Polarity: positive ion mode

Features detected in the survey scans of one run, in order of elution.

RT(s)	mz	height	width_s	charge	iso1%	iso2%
56	462.188	4.4e1	3	-	-	-
56	115.039	4.4e1	4	-	-	-
56	926.794	3.2e1	2	-	-	-
56	613.163	7.9e1	4	-	-	-
56	1032.310	7.7e1	3	-	-	-
56	643.166	7.4e1	4	-	-	-
56	514.128	6.5e1	3	-	-	-
56	1067.317	5.9e1	3	-	-	-
56	1049.323	5.8e1	3	-	-	-
56	673.173	5.5e1	4	-	-	-
56	525.668	5.3e1	3	-	-	-
56	133.061	4.3e1	4	-	-	-
56	645.176	3.9e1	4	-	-	-
56	451.057	3.0e1	4	-	-	-
56	1054.319	2.1e1	2	-	-	-
57	738.157	8.0e1	4	1	60	-
57	134.048	6.5e1	10	-	-	-
57	381.550	6.1e1	3	-	-	-
57	264.028	5.7e1	3	-	-	-
57	322.092	5.4e1	5	-	-	-
57	576.099	5.0e1	4	-	-	-
57	354.110	4.4e1	5	-	-	-
57	275.997	3.7e1	6	-	-	-
57	157.013	3.3e1	4	-	-	-
58	843.163	6.0e1	7	-	-	-
58	185.008	5.1e1	3	-	-	-
58	776.109	3.8e1	5	-	-	-
58	143.036	2.4e1	6	-	-	-
58	314.099	2.3e1	4	-	-	-
59	169.014	8.0e1	3	-	-	-
59	244.994	7.5e1	4	-	-	-
59	607.086	6.8e1	4	1	23	-
59	501.034	4.7e1	6	-	-	-
59	965.179	4.5e1	2	-	-	-
59	244.000	6.2e1	4	-	-	-
59	519.009	3.6e1	4	-	-	-
59	189.038	1.8e1	5	-	-	-
59	219.023	1.7e1	5	-	-	-
60	861.130	2.5e1	4	-	-	-
61	499.117	5.5e1	7	-	-	-
61	455.011	3.2e1	5	-	-	-
61	777.127	1.9e1	5	-	-	-
61	874.090	2.2e1	6	-	-	-
61	807.190	2.0e1	3	-	-	-
62	165.056	3.3e1	5	-	-	-
62	531.079	2.1e1	5	-	-	-
63	384.084	4.4e1	4	-	-	-
63	463.064	4.2e1	6	-	-	-
63	123.048	2.8e1	4	-	-	-
63	174.898	2.2e1	5	-	-	-
64	396.040	4.8e1	7	-	-	-
64	348.067	2.8e1	5	-	-	-
64	519.010	2.3e1	3	-	-	-
64	776.107	2.2e1	4	-	-	-
64	494.027	1.9e1	4	-	-	-
64	495.026	3.7e1	6	-	-	-
64	102.053	2.5e1	6	-	-	-
65	335.063	2.7e1	4	-	-	-
65	531.061	2.2e1	4	-	-	-
66	205.957	1.9e1	4	-	-	-
67	102.057	2.2e1	10	-	-	-
68	321.969	2.0e1	5	-	-	-
68	495.017	3.9e1	18	-	-	-
68	189.039	2.4e1	4	-	-	-
69	277.972	4.7e1	4	-	-	-
69	157.015	4.6e1	4	-	-	-
70	157.011	5.3e1	9	-	-	-
70	165.056	3.6e1	10	-	-	-
70	138.055	3.1e1	6	-	-	-
71	265.025	3.1e1	4	-	-	-
71	139.043	1.8e1	4	-	-	-
72	325.039	2.2e1	5	-	-	-
72	230.992	3.7e1	13	-	-	-
73	543.130	5.7e1	5	-	-	-
73	129.022	4.4e1	6	-	-	-
73	111.011	1.8e1	7	-	-	-
73	139.004	3.7e1	7	-	-	-
74	147.077	4.5e1	11	-	-	-
74	363.002	4.4e1	5	-	-	-
74	396.032	4.3e1	7	-	-	-
74	215.017	3.0e1	10	-	-	-
74	150.060	2.0e1	6	-	-	-
75	129.018	4.8e1	5	-	-	-
75	115.042	2.7e1	9	-	-	-
75	544.082	2.3e1	7	-	-	-
75	141.959	2.0e1	4	-	-	-
76	138.055	2.3e1	4	-	-	-
77	275.993	3.8e1	7	-	-	-
77	242.995	1.8e1	4	-	-	-
78	145.050	3.3e1	6	-	-	-
78	397.047	2.4e1	7	-	-	-
78	543.121	3.9e1	6	-	-	-
78	101.023	1.9e1	8	-	-	-
79	460.202	7.7e1	5	-	-	-
79	143.037	2.4e1	3	-	-	-
79	152.058	6.4e1	3	-	-	-
79	112.049	3.7e1	5	-	-	-
79	115.037	3.5e1	8	-	-	-
80	146.092	8.4e1	2	-	-	-
80	217.131	8.3e1	2	-	-	-
80	242.559	1.9e1	3	-	-	-
80	136.063	7.0e1	3	-	-	-
80	115.041	3.4e1	6	-	-	-
81	124.041	3.9e1	4	-	-	-
81	451.043	3.4e1	4	-	-	-
81	439.004	2.2e1	8	-	-	-
81	139.004	6.2e1	5	-	-	-
81	589.073	3.6e1	8	-	-	-
82	215.014	2.2e1	6	-	-	-
82	152.056	1.9e1	4	-	-	-
83	148.062	5.2e1	11	-	-	-
84	275.998	1.8e1	4	-	-	-
84	123.048	5.7e1	9	-	-	-
84	130.047	3.0e1	4	-	-	-
84	113.966	1.8e1	8	-	-	-
85	104.057	3.9e1	4	-	-	-
85	287.955	1.9e1	5	-	-	-
86	435.972	1.7e1	6	-	-	-
87	141.958	2.4e1	10	-	-	-
87	134.038	1.8e1	4	-	-	-
88	314.979	1.9e1	4	-	-	-
89	462.983	6.9e1	4	-	-	-
89	405.987	5.5e1	3	-	-	-
89	451.985	2.9e1	5	-	-	-
89	123.005	2.8e1	4	-	-	-
90	143.034	8.5e1	6	-	-	-
90	141.018	6.9e1	5	-	-	-
90	189.039	3.6e1	5	-	-	-
90	450.988	5.5e1	4	-	-	-
90	189.124	3.6e1	3	-	-	-
91	215.017	7.2e1	4	1	8	-
91	247.131	4.3e1	4	-	-	-
91	175.024	3.8e1	3	-	-	-
91	248.037	3.1e1	4	-	-	-
91	588.063	2.9e1	5	-	-	-
91	347.977	2.1e1	5	-	-	-
91	157.014	8.5e1	6	-	-	-
91	215.019	8.4e1	6	-	-	-
91	409.021	6.2e1	4	-	-	-
91	230.989	6.1e1	4	-	-	-
91	335.948	2.2e1	7	-	-	-
91	426.003	2.0e1	5	-	-	-
92	230.993	8.0e1	4	-	-	-
92	111.007	7.0e1	5	-	-	-
92	440.983	5.6e1	3	1	21	40
92	147.028	4.8e1	5	-	-	-
92	406.147	3.0e1	4	-	-	-
92	201.958	2.5e1	9	-	-	-
93	673.191	6.8e1	5	-	-	-
93	589.064	3.7e1	5	-	-	-
93	544.116	4.4e1	5	1	26	-
94	229.159	6.7e1	7	-	-	-
94	188.095	2.0e1	3	-	-	-
94	111.014	1.8e1	4	-	-	-
95	158.968	2.3e1	4	-	-	-
96	115.044	1.7e1	6	-	-	-
98	228.971	3.9e1	8	-	-	-
98	277.036	2.7e1	5	-	-	-
99	275.992	2.1e1	4	-	-	-
99	166.063	3.0e1	3	-	-	-
99	256.967	1.8e1	4	-	-	-
100	148.060	2.3e1	3	-	-	-
101	121.066	2.4e1	4	-	-	-
102	130.969	2.2e1	9	-	-	-
102	170.084	2.0e1	4	-	-	-
103	524.199	2.3e1	10	-	-	-
105	141.960	5.5e1	17	-	-	-
106	158.960	3.4e1	4	-	-	-
107	127.041	2.2e1	8	-	-	-
107	148.060	1.8e1	5	-	-	-
108	121.064	2.9e1	4	-	-	-
108	166.061	6.1e1	3	-	-	-
108	313.571	2.6e1	4	-	-	-
109	385.085	5.4e1	4	-	-	-
109	190.073	2.9e1	3	-	-	-
109	331.070	2.6e1	4	-	-	-
109	697.094	2.6e1	3	-	-	-
109	556.129	2.6e1	3	-	-	-
110	113.036	8.5e1	6	-	-	-
110	119.054	2.2e1	3	-	-	-
111	113.033	7.8e1	4	-	-	-
112	524.203	4.5e1	5	-	-	-
113	355.081	7.5e1	3	-	-	-
113	666.077	5.6e1	3	-	-	-
113	538.132	4.3e1	3	-	-	-
113	189.960	3.6e1	4	-	-	-
113	152.057	8.2e1	5	-	-	-
113	213.982	3.3e1	4	-	-	-
113	347.053	2.6e1	5	-	-	-
114	241.155	6.8e1	14	1	15	-
114	289.975	6.7e1	3	-	-	-
114	260.161	4.2e1	4	-	-	-
114	219.136	4.1e1	5	-	-	-
114	450.200	1.9e1	2	-	-	-
115	170.046	5.5e1	5	1	9	-
115	159.032	2.5e1	6	-	-	-
115	188.054	1.7e1	4	-	-	-
115	142.051	2.9e1	3	-	-	-
116	169.013	4.8e1	6	-	-	-
116	130.975	2.1e1	3	-	-	-
